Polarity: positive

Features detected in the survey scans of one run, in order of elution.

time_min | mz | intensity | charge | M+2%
3.75 | 891.034 | 1.1e4 | - | -
3.75 | 570.667 | 1.0e4 | - | -
3.75 | 742.864 | 8.5e3 | - | -
3.75 | 742.698 | 8.1e3 | 3 | -
3.75 | 890.838 | 7.6e3 | - | -
3.75 | 891.441 | 7.1e3 | - | -
3.77 | 581.706 | 5.5e4 | 3 | -
3.77 | 583.356 | 4.1e4 | 3 | -
3.77 | 863.534 | 1.9e4 | 2 | -
3.77 | 866.013 | 1.1e4 | 1 | -
3.77 | 853.460 | 8.5e3 | - | -
3.77 | 773.167 | 7.7e3 | 2 | -
3.77 | 773.417 | 7.2e3 | - | -
3.77 | 853.654 | 6.7e3 | - | -
3.77 | 914.093 | 9.6e4 | 1 | -
3.77 | 914.292 | 9.1e4 | - | -
3.77 | 913.895 | 7.5e4 | 1 | -
3.77 | 914.501 | 5.3e4 | - | -
3.77 | 914.693 | 2.8e4 | - | -
3.77 | 913.691 | 2.7e4 | - | -
3.77 | 921.879 | 1.6e4 | - | -
3.77 | 768.571 | 1.4e4 | - | -
3.77 | 576.026 | 1.0e4 | 3 | -
3.77 | 658.779 | 8.1e3 | - | -
3.77 | 918.486 | 7.9e3 | - | -
3.77 | 788.918 | 7.8e3 | - | -
3.77 | 918.687 | 7.4e3 | - | -
3.77 | 853.257 | 7.1e3 | - | -
3.77 | 946.494 | 7.0e3 | - | -
3.77 | 946.703 | 6.9e3 | - | -
3.78 | 196.168 | 9.9e4 | - | -
3.78 | 761.749 | 7.8e4 | 3 | -
3.78 | 762.249 | 6.1e4 | - | -
3.78 | 914.489 | 5.3e4 | - | -
3.78 | 761.580 | 3.2e4 | 1 | -
3.78 | 768.235 | 2.2e4 | 1 | -
3.78 | 921.681 | 1.8e4 | 1 | -
3.78 | 768.076 | 1.5e4 | 3 | -
3.78 | 921.483 | 1.3e4 | - | -
3.78 | 658.634 | 9.1e3 | - | -
3.78 | 653.216 | 6.9e3 | - | -
3.78 | 767.902 | 6.8e3 | - | -
3.78 | 596.377 | 5.8e4 | 3 | -
3.78 | 598.367 | 3.4e4 | - | -
3.78 | 885.545 | 1.9e4 | 2 | -
3.78 | 598.699 | 1.6e4 | - | -
3.78 | 590.704 | 1.2e4 | 3 | -
3.78 | 888.021 | 8.9e3 | 2 | -
3.79 | 385.145 | 1.7e4 | - | -
3.79 | 664.934 | 1.3e4 | - | -
3.79 | 665.136 | 1.3e4 | - | -
3.79 | 665.340 | 9.0e3 | - | -
3.79 | 554.282 | 8.5e3 | 3 | -
3.79 | 664.735 | 7.9e3 | 1 | -
3.79 | 612.065 | 7.2e3 | - | -
3.80 | 611.056 | 5.4e4 | 3 | -
3.80 | 612.702 | 3.5e4 | 3 | -
3.80 | 907.559 | 1.9e4 | 2 | -
3.80 | 772.439 | 1.3e4 | - | -
3.80 | 605.381 | 1.1e4 | 3 | -
3.80 | 464.037 | 1.0e4 | - | -
3.80 | 910.036 | 9.1e3 | 2 | -
3.80 | 464.284 | 7.6e3 | - | -
3.80 | 82.014 | 6.7e3 | - | -
3.81 | 475.043 | 1.3e4 | 2 | -
3.81 | 620.057 | 8.5e3 | 3 | -
3.82 | 625.727 | 5.4e4 | 3 | -
3.82 | 627.380 | 3.3e4 | 3 | -
3.82 | 929.574 | 1.7e4 | 2 | -
3.82 | 156.040 | 1.1e4 | - | -
3.82 | 473.808 | 8.8e3 | - | -
3.82 | 932.057 | 8.5e3 | 2 | -
3.82 | 470.786 | 8.2e3 | 2 | -
3.82 | 474.059 | 8.2e3 | - | -
3.82 | 469.800 | 7.6e3 | - | -
3.82 | 469.548 | 6.9e3 | 2 | -
3.82 | 844.452 | 1.6e4 | - | -
3.82 | 475.294 | 1.1e4 | - | -
3.83 | 640.403 | 4.9e4 | 3 | -
3.83 | 642.056 | 3.0e4 | 3 | -
3.83 | 844.250 | 1.9e4 | - | -
3.83 | 486.048 | 1.8e4 | 2 | -
3.83 | 844.049 | 1.5e4 | 1 | -
3.83 | 486.306 | 1.5e4 | - | -
3.83 | 484.816 | 1.3e4 | 2 | -
3.83 | 844.654 | 1.0e4 | - | -
3.83 | 676.794 | 9.4e3 | 2 | -
3.83 | 634.727 | 9.0e3 | 3 | -
3.83 | 954.067 | 8.6e3 | 2 | -
3.83 | 480.555 | 8.4e3 | 2 | -
3.83 | 951.585 | 1.5e4 | 2 | -
3.83 | 485.063 | 1.4e4 | - | -
3.83 | 480.810 | 1.0e4 | - | -
3.83 | 487.287 | 9.4e3 | - | -
3.83 | 482.046 | 7.8e3 | - | -
3.84 | 123.040 | 1.5e4 | - | -
3.84 | 962.451 | 1.4e4 | 3 | -
3.84 | 976.081 | 9.8e3 | 2 | -
3.84 | 758.567 | 7.1e3 | - | -
3.84 | 655.080 | 4.5e4 | 3 | -
3.84 | 656.733 | 2.7e4 | 3 | -
3.84 | 497.060 | 2.4e4 | 2 | -
3.84 | 497.306 | 2.1e4 | - | -
3.84 | 495.820 | 1.9e4 | 2 | -
3.84 | 496.073 | 1.8e4 | - | -
3.84 | 973.597 | 1.5e4 | 2 | -
3.84 | 498.301 | 1.1e4 | - | -
3.84 | 491.563 | 1.1e4 | 2 | -
3.84 | 492.800 | 1.1e4 | - | -
3.84 | 491.818 | 1.1e4 | - | -
3.84 | 498.547 | 1.0e4 | - | -
3.84 | 493.052 | 9.4e3 | - | -
3.84 | 658.389 | 9.2e3 | - | -
3.84 | 962.126 | 8.9e3 | 3 | -
3.84 | 649.403 | 7.3e3 | 3 | -
3.85 | 669.752 | 3.2e4 | 3 | -
3.85 | 974.764 | 7.2e3 | 3 | -
3.85 | 671.405 | 2.7e4 | 3 | -
3.85 | 508.065 | 2.7e4 | 2 | -
3.85 | 508.317 | 2.6e4 | - | -
3.85 | 506.825 | 2.2e4 | 2 | -
3.85 | 995.610 | 1.5e4 | 2 | -
3.85 | 504.056 | 9.9e3 | - | -
3.85 | 158.961 | 8.3e3 | - | -
3.86 | 669.758 | 4.0e4 | 3 | -
3.86 | 507.073 | 2.4e4 | - | -
3.86 | 509.304 | 1.5e4 | 2 | -
3.86 | 509.553 | 1.4e4 | - | -
3.86 | 503.807 | 1.0e4 | 2 | -
3.86 | 502.822 | 9.9e3 | - | -
3.86 | 673.405 | 9.1e3 | - | -
3.86 | 673.062 | 8.7e3 | - | -
3.86 | 998.085 | 7.8e3 | 2 | -
3.86 | 866.873 | 7.6e3 | - | -
3.86 | 664.077 | 6.7e3 | 3 | -
3.86 | 684.426 | 3.6e4 | 3 | -
3.86 | 513.579 | 1.2e4 | 2 | -
3.87 | 519.320 | 3.1e4 | - | -
3.87 | 519.068 | 3.1e4 | 2 | -
3.87 | 518.084 | 3.0e4 | - | -
3.87 | 517.832 | 2.8e4 | 2 | -
3.87 | 686.081 | 2.5e4 | 3 | -
3.87 | 520.315 | 1.6e4 | - | -
3.87 | 520.565 | 1.5e4 | - | -
3.87 | 513.829 | 1.2e4 | - | -
3.87 | 514.813 | 1.1e4 | 2 | -
3.87 | 515.060 | 1.0e4 | - | -
3.87 | 81.520 | 1.4e4 | - | -
3.87 | 687.740 | 8.5e3 | 3 | -
3.87 | 124.086 | 7.9e3 | - | -
3.88 | 530.076 | 4.2e4 | 2 | -
3.88 | 530.328 | 4.0e4 | - | -
3.88 | 699.107 | 3.7e4 | 3 | -
3.88 | 529.087 | 3.6e4 | - | -
3.88 | 528.843 | 3.6e4 | 2 | -
3.88 | 700.759 | 2.3e4 | 3 | -
3.88 | 524.832 | 1.4e4 | - | -
3.88 | 524.581 | 1.3e4 | 2 | -
3.88 | 526.070 | 1.1e4 | - | -
3.88 | 525.818 | 1.1e4 | 2 | -
3.88 | 530.828 | 8.7e3 | - | -
3.88 | 529.592 | 8.5e3 | - | -
3.88 | 130.966 | 2.5e4 | - | -
3.88 | 531.574 | 1.9e4 | - | -
3.88 | 531.319 | 1.9e4 | 2 | -
3.88 | 702.417 | 8.0e3 | 3 | -
3.89 | 541.338 | 4.6e4 | - | -
3.89 | 540.092 | 4.5e4 | - | -
3.89 | 535.592 | 1.6e4 | - | -
3.89 | 541.833 | 1.1e4 | - | -
3.89 | 556.829 | 7.1e3 | - | -
3.89 | 541.332 | 4.7e4 | 1 | -
3.89 | 541.081 | 4.4e4 | 2 | -
3.89 | 539.844 | 4.1e4 | 2 | -
3.89 | 713.782 | 3.4e4 | 3 | -
3.89 | 715.434 | 2.4e4 | 3 | -
3.89 | 542.577 | 2.1e4 | - | -
3.89 | 535.840 | 1.6e4 | - | -
3.89 | 536.826 | 1.3e4 | 2 | -
3.89 | 540.596 | 1.2e4 | - | -
3.89 | 717.085 | 7.4e3 | 3 | -
3.90 | 538.328 | 8.0e3 | - | -
3.90 | 543.817 | 7.5e3 | - | -
3.90 | 731.765 | 7.3e3 | - | -
3.90 | 567.834 | 6.9e3 | - | -
3.90 | 551.103 | 5.6e4 | - | -
3.90 | 552.092 | 4.9e4 | 2 | -
3.90 | 550.853 | 4.4e4 | 2 | -
3.90 | 728.456 | 3.7e4 | 3 | -
3.90 | 553.586 | 2.9e4 | - | -
3.90 | 730.106 | 2.5e4 | 3 | -
3.90 | 553.331 | 2.4e4 | - | -
3.90 | 546.845 | 1.7e4 | - | -
3.90 | 546.596 | 1.5e4 | 2 | -
3.90 | 551.603 | 1.4e4 | - | -
3.90 | 552.843 | 1.3e4 | - | -
3.90 | 548.082 | 1.3e4 | - | -
3.90 | 547.833 | 1.3e4 | - | -
3.90 | 554.569 | 9.2e3 | 2 | -
3.90 | 567.579 | 7.3e3 | 2 | -
